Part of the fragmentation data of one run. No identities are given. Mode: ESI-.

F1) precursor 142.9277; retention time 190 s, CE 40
51.523	21
75.007	100
113.925	39
116.154	23

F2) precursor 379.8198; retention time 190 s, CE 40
51.115	26
109.680	23
199.002	25
221.313	100
227.426	31
265.826	36
283.839	84

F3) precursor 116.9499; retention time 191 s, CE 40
99.925	100
100.925	11
116.948	7

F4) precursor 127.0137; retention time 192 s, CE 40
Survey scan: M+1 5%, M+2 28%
61.081	4
71.013	5
86.023	9
99.008	8
100.039	9
127.013	100

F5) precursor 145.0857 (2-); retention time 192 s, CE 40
50.947	4
56.144	3
57.440	3
59.714	3
61.937	3
69.075	3
80.995	4
86.000	3
88.213	4
99.925	13
100.932	15
101.059	4
103.919	3
115.919	100
116.920	7
116.928	5
141.317	4
220.633	8
220.661	12

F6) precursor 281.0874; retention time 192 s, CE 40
100.933	43
103.919	100
115.919	55
130.889	45
164.930	46
196.836	40
199.072	53
224.837	90
224.860	59
263.841	45

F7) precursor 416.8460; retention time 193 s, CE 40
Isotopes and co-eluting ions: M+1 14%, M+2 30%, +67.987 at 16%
99.925	30
101.169	23
108.441	22
129.834	21
181.344	24
221.265	28
221.287	100

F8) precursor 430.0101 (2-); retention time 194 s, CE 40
70.596	16
71.040	16
78.958	100
81.062	16
82.640	17
92.304	17
100.123	18
127.023	15
136.011	17
182.217	15
223.598	43
554.801	20
560.800	20
664.633	19

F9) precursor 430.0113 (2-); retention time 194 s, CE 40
60.924	17
69.542	16
78.958	96
88.483	17
99.466	16
218.934	54
218.962	100
411.433	21
752.120	22

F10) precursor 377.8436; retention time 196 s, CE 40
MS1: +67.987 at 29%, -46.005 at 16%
53.909	19
99.924	25
138.869	20
214.063	21
221.123	100

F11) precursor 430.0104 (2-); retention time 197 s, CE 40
78.658	20
78.958	100
219.116	92
219.143	53
240.200	16
254.947	18
278.712	21
316.431	20
347.551	17
380.887	19

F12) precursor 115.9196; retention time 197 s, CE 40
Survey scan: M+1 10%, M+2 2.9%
99.925	100
115.920	100

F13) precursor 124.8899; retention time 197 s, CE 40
63.011	30
120.065	26
124.891	100

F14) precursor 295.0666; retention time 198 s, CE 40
72.092	22
73.046	22
99.924	26
133.917	26
177.902	25
282.830	100

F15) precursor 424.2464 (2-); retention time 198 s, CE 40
69.968	26
134.254	25
218.823	27
218.837	28
227.201	100
240.857	30
243.549	23
268.853	55
356.831	55
566.700	28

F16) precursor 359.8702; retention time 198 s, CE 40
131.107	27
139.985	28
171.788	27
221.204	100

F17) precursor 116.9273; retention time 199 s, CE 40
99.925	18
100.925	2
116.928	100

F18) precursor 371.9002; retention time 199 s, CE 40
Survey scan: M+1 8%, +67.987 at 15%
61.027	42
102.948	49
103.919	84
182.021	43
235.927	100
276.063	43

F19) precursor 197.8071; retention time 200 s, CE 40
87.924	5
103.919	42
108.934	3
114.950	4
122.893	21
123.901	10
141.911	11
142.945	5
160.841	37
162.838	100
169.906	10
197.807	77

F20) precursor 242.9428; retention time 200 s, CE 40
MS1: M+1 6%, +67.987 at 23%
73.988	5
118.965	14
146.960	82
174.955	100
223.063	9
223.084	13

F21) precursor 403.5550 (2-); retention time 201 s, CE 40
78.958	79
115.735	15
125.651	15
134.046	30
181.358	17
221.764	74
238.696	16
267.231	100
303.532	16
403.551	22
421.390	22
573.766	17
771.754	20

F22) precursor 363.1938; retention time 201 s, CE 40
74.069	23
75.014	20
99.925	100
202.928	41
224.833	30
224.855	43
227.202	70
344.863	30

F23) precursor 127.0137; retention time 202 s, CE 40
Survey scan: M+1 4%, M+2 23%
74.997	4
83.049	6
85.029	4
86.024	12
100.039	6
127.013	100

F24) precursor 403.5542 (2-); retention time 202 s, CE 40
56.515	15
56.863	14
73.464	13
78.958	62
82.998	13
134.046	22
142.527	14
152.994	16
167.580	14
178.069	17
221.235	75
243.879	15
256.640	15
267.233	100
273.092	15

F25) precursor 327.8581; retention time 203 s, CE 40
99.924	31
147.943	25
151.983	26
219.915	39
224.808	34
224.842	60
224.864	37
234.207	28
281.853	100

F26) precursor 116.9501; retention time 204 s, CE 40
99.925	100
100.925	10
116.948	9

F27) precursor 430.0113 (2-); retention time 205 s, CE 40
61.186	13
78.958	66
106.823	16
126.404	16
128.649	14
146.558	13
219.415	100
227.590	16
326.432	16
687.119	21

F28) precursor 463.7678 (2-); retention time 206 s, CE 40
64.772	13
78.958	19
105.438	12
134.933	12
179.514	13
194.081	12
221.564	57
267.232	100

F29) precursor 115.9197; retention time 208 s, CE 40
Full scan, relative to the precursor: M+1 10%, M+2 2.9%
99.925	96
115.920	100

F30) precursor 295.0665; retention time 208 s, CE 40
130.982	30
158.977	41
183.924	34
250.840	55
276.940	36
282.831	100
283.831	29

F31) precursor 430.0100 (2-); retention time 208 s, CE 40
62.257	17
71.358	19
78.958	100
121.181	18
136.664	21
139.748	20
140.809	20
168.379	20
218.750	35
218.807	24
224.835	30
224.856	34
224.901	20
252.034	19
346.995	22
416.908	23
453.786	23
605.811	23
771.542	22

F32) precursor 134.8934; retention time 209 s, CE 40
75.007	3
87.008	1
99.925	5
117.918	1
134.893	100

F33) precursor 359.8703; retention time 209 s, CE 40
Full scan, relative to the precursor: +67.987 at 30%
58.755	16
70.346	14
90.609	13
101.920	15
103.919	17
121.774	15
128.696	16
220.234	100

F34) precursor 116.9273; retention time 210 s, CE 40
99.925	18
100.925	2
116.928	100

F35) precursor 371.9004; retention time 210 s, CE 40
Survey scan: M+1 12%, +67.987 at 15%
83.579	21
103.919	28
191.095	18
218.490	100
218.517	88
235.925	52
277.621	19

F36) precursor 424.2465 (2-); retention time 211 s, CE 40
84.690	24
89.124	17
103.403	22
222.708	44
222.732	27
224.861	51
227.201	100
232.962	20
268.850	56
312.840	34
356.776	19
356.830	48
396.150	22
424.247	51
491.885	23

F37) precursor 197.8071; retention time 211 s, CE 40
87.924	5
98.955	4
103.919	41
114.950	4
122.893	24
123.901	9
141.911	12
141.949	3
142.945	5
160.841	39
162.838	100
169.906	8
197.807	76

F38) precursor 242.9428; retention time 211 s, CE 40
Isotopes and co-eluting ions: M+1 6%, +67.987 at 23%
116.928	9
118.965	22
134.894	7
146.960	69
174.955	100
222.928	19
232.906	6

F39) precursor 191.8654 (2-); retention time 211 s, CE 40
61.987	26
87.924	15
90.932	100
93.509	7
99.924	21
102.828	6
102.947	39
103.919	9
103.948	29
107.068	6
127.869	10
129.866	11
145.861	16
146.867	22
146.922	24
146.936	6
147.875	31
147.940	24
148.899	14
160.841	14
161.856	13
164.894	29
177.902	6
205.861	8
224.832	9
224.854	11
249.418	6

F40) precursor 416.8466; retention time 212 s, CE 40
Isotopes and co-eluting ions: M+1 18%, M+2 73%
162.838	61
224.864	73
263.166	67
281.211	100
364.232	63

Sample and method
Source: Edwardsiella tarda
MS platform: Agilent 6470A
Medium: M9 minimal medium
Time: 5 h
Strain: ATCC 15947
Material: Bacterial cells
Treatment: control (no arginine)
Sample: sample source: Wild-type
Study: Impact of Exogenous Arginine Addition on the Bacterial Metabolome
